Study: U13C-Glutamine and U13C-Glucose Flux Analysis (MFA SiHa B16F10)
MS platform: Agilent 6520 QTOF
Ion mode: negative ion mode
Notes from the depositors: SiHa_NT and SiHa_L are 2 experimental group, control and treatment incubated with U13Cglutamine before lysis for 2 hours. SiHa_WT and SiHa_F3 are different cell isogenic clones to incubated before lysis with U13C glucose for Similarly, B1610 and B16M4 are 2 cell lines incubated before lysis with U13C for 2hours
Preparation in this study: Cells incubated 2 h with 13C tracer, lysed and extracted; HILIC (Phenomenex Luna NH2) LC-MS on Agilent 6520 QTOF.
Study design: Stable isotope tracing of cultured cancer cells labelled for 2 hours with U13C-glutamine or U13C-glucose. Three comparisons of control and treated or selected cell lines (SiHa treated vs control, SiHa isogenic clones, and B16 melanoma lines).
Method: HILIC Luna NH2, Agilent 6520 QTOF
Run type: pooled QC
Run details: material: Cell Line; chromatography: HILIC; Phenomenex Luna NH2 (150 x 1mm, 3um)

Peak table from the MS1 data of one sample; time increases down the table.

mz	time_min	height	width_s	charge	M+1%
434.858	13.36	1.4e3	39	-	-
415.062	13.36	1.2e3	22	-	-
400.868	13.38	3.2e3	41	-	-
230.928	13.38	1.6e3	46	-	-
247.043	13.39	2.6e3	13	-	-
253.025	13.39	1.9e3	15	-	-
193.056	13.39	1.7e3	21	-	-
355.041	13.39	1.3e3	17	-	-
222.928	13.41	1.5e3	39	-	-
258.927	13.41	1.3e3	20	-	-
416.271	13.41	1.2e3	19	-	-
158.951	13.41	1.2e3	28	-	-
164.974	13.43	1.7e3	44	-	-
291.102	13.46	1.4e3	7	-	-
167.078	13.46	1.3e3	15	-	-
216.922	13.48	1.4e3	45	-	-
275.107	13.48	1.4e3	53	-	-
227.102	13.49	2.2e3	29	-	-
263.068	13.49	1.3e3	11	-	-
285.051	13.51	1.6e3	18	-	-
369.958	13.51	1.3e3	17	-	-
204.915	13.51	1.2e3	37	-	-
263.073	13.53	1.3e3	15	-	-
471.904	13.53	1.2e3	12	-	-
365.943	13.54	2.5e3	12	-	-
371.943	13.54	1.3e3	13	-	-
133.038	13.56	4.2e3	5	-	-
194.007	13.56	3.8e3	16	-	-
299.971	13.56	2.3e3	12	-	-
271.984	13.56	2.2e3	19	-	-
275.999	13.56	1.4e3	7	-	-
167.081	13.56	1.3e3	11	-	-
156.020	13.58	3.1e3	17	-	-
157.024	13.58	2.7e3	21	-	-
240.028	13.58	1.8e3	11	-	-
303.983	13.58	1.5e3	13	-	-
405.933	13.58	1.3e3	12	-	-
369.954	13.58	1.3e3	10	-	-
349.962	13.58	1.2e3	17	-	-
1001.919	13.58	1.2e3	401	-	-
335.028	13.59	2.7e3	10	-	-
240.032	13.59	1.9e3	18	-	-
293.965	13.59	1.2e3	17	-	-
375.021	13.59	1.2e3	7	-	-
371.008	13.59	1.2e3	12	-	-
236.017	13.61	3.3e3	16	1	18
115.006	13.61	3.2e3	19	-	-
331.014	13.61	2.8e3	11	-	-
313.048	13.61	2.6e3	6	-	-
327.980	13.61	1.9e3	10	-	-
198.020	13.61	1.9e3	16	-	-
263.992	13.63	2.1e3	14	-	-
276.001	13.63	1.8e3	30	-	-
255.234	13.63	1.8e3	181	-	-
114.021	13.63	1.5e3	18	-	-
290.061	13.64	2.3e3	14	-	-
294.076	13.64	1.2e3	12	-	-
334.025	13.64	1.2e3	5	-	-
309.033	13.66	2.5e3	14	-	-
88.043	13.66	1.9e3	18	-	-
349.046	13.68	2.8e3	17	-	-
313.043	13.68	2.5e3	10	-	-
214.034	13.68	1.4e3	14	-	-
350.047	13.69	4.0e3	16	1	31
304.077	13.69	3.4e3	16	-	-
332.076	13.69	2.7e3	14	-	-
354.060	13.69	2.1e3	18	-	-
295.074	13.69	1.8e3	12	-	-
331.069	13.69	1.3e3	15	-	-
390.040	13.69	1.2e3	16	-	-
328.066	13.71	4.1e3	16	1	31
248.975	13.71	2.4e3	109	-	-
325.053	13.71	2.1e3	15	-	-
352.055	13.71	1.4e3	14	-	-
326.059	13.73	2.3e3	13	-	-
348.040	13.73	1.9e3	13	-	-
330.071	13.73	1.5e3	13	-	-
514.066	13.73	1.3e3	12	-	-
384.973	13.73	1.2e3	12	-	-
509.079	13.73	1.2e3	12	-	-
303.074	13.74	2.6e3	17	-	-
347.030	13.74	2.2e3	11	-	-
310.097	13.76	3.9e3	15	-	-
327.063	13.76	2.8e3	16	-	-
519.085	13.76	2.2e3	10	1	35
523.096	13.76	1.3e3	9	-	-
129.040	13.78	2.0e3	21	-	-
519.079	13.78	2.0e3	14	-	-
341.076	13.79	1.9e3	17	-	-
345.088	13.81	3.8e3	18	-	-
255.048	13.81	3.4e3	17	-	-
130.044	13.81	3.0e3	18	-	-
362.057	13.81	2.9e3	18	-	-
250.033	13.81	2.9e3	26	-	-
367.072	13.81	2.6e3	18	-	-
172.043	13.81	2.5e3	26	-	-
102.058	13.81	1.7e3	17	-	-
528.085	13.81	1.3e3	15	-	-
209.025	13.81	1.2e3	16	-	-
317.090	13.83	4.0e3	15	-	-
